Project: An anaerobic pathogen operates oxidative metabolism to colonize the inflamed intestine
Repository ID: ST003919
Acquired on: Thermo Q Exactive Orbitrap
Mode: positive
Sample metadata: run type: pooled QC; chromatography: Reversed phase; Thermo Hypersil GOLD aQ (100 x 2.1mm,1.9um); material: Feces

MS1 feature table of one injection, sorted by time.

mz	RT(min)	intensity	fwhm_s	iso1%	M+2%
279.1703	7.25	1.5e6	4	17	-
403.2551	7.25	5.6e5	7	-	-
401.2348	7.25	5.1e5	4	-	-
432.2804	7.28	6.4e5	6	-	-
417.1181	7.30	1.5e6	4	-	-
587.1373	7.30	9.2e5	6	29	-
392.2186	7.33	3.5e5	4	-	-
460.2766	7.38	1.3e6	6	-	-
276.1581	7.38	6.9e5	7	-	-
423.2242	7.38	3.2e5	6	-	-
209.1173	7.40	2.3e6	12	12	-
382.1495	7.40	1.1e6	6	-	-
458.2647	7.40	7.8e5	6	31	-
171.1380	7.40	6.9e5	6	-	-
241.1070	7.43	1.1e6	9	-	-
440.8210	7.43	9.0e5	6	-	-
550.7744	7.43	8.2e5	6	34	-
497.1336	7.43	7.7e5	7	-	-
440.6206	7.43	7.1e5	6	-	-
258.1336	7.43	6.6e5	9	-	-
263.0890	7.43	6.2e5	9	-	-
550.5237	7.43	6.0e5	6	89	-
733.6956	7.43	5.2e5	5	146	-
360.1545	7.43	4.6e5	7	-	-
195.1017	7.43	4.1e5	5	-	-
223.0965	7.43	3.9e5	5	-	-
297.1445	7.45	7.3e5	6	-	-
416.2277	7.45	4.2e5	5	-	-
247.1442	7.48	2.1e6	12	32	-
565.1553	7.48	1.7e6	6	-	-
597.1450	7.48	1.0e6	5	-	-
338.1709	7.48	9.4e5	5	-	-
207.0653	7.48	7.7e5	6	-	-
232.1544	7.48	5.8e5	6	-	-
323.1237	7.48	4.9e5	6	-	-
134.0812	7.48	4.5e5	34	-	-
429.2708	7.48	4.4e5	6	-	-
366.2177	7.48	3.8e5	6	-	-
249.1097	7.50	1.4e6	8	-	-
244.1544	7.50	6.6e5	8	-	-
330.2386	7.50	5.7e5	5	-	-
191.1067	7.50	4.0e5	8	-	-
188.1282	7.53	4.1e5	6	-	-
417.2350	7.56	1.8e6	6	12	-
359.2288	7.56	5.5e5	6	-	-
584.1608	7.56	5.0e5	6	-	-
567.1346	7.56	4.9e5	4	-	-
184.0970	7.58	4.9e5	6	-	-
546.2729	7.58	3.9e5	7	44	-
336.1917	7.58	3.6e5	6	-	-
183.0918	7.60	6.8e5	6	-	-
462.2598	7.60	6.0e5	6	28	-
415.1865	7.60	5.3e5	6	-	-
118.0862	7.63	1.9e6	32	-	-
354.1448	7.63	4.8e5	4	-	-
90.5262	7.65	5.1e5	67	-	-
279.1704	7.68	1.9e6	6	-	-
702.3307	7.68	1.3e6	6	-	-
330.2387	7.68	1.1e6	8	14	-
428.2744	7.68	7.5e5	5	-	-
401.2742	7.68	4.9e5	6	-	-
302.2074	7.68	3.5e5	11	-	-
469.6018	7.71	2.4e6	5	-	-
454.2335	7.71	6.0e5	9	34	-
85.0846	7.73	8.0e5	71	-	-
83.0609	7.73	7.0e5	24	-	-
698.8061	7.73	3.3e5	8	77	-
87.0809	7.73	3.2e5	194	-	-
476.3067	7.75	8.4e5	6	-	-
464.2523	7.75	7.7e5	6	27	-
213.1485	7.75	5.2e5	4	-	-
566.1587	7.75	4.6e5	12	24	-
248.1856	7.75	4.4e5	4	-	-
177.0548	7.75	4.1e5	9	-	-
81.5211	7.75	3.9e5	54	-	-
195.1380	7.75	3.8e5	4	-	-
374.2282	7.78	3.6e5	9	-	-
127.1117	7.78	3.4e5	6	-	-
354.2078	7.80	8.0e5	7	-	-
565.1552	7.83	1.6e6	12	-	-
516.9423	7.83	6.1e5	9	69	-
258.2064	7.83	5.9e5	5	-	-
489.2552	7.83	3.4e5	9	-	-
252.0867	7.85	1.7e6	6	-	-
356.2053	7.85	1.1e6	6	-	-
234.1489	7.85	5.6e5	5	-	-
225.1122	7.85	5.1e5	6	-	-
394.1972	7.85	4.3e5	8	-	-
484.2471	7.88	3.4e5	12	-	-
413.1741	7.90	1.1e6	4	-	-
256.1179	7.90	3.2e5	4	-	-
211.1330	7.93	5.1e5	6	-	-
321.2173	7.95	6.8e5	6	-	-
359.2289	7.95	6.6e5	6	-	-
446.2584	7.95	3.1e5	4	-	-
559.3091	7.98	6.0e5	6	-	-
207.1381	7.98	4.5e5	6	-	-
425.2760	7.98	3.8e5	9	21	-
438.7508	8.00	2.2e6	6	56	-
459.1796	8.00	2.0e6	5	-	-
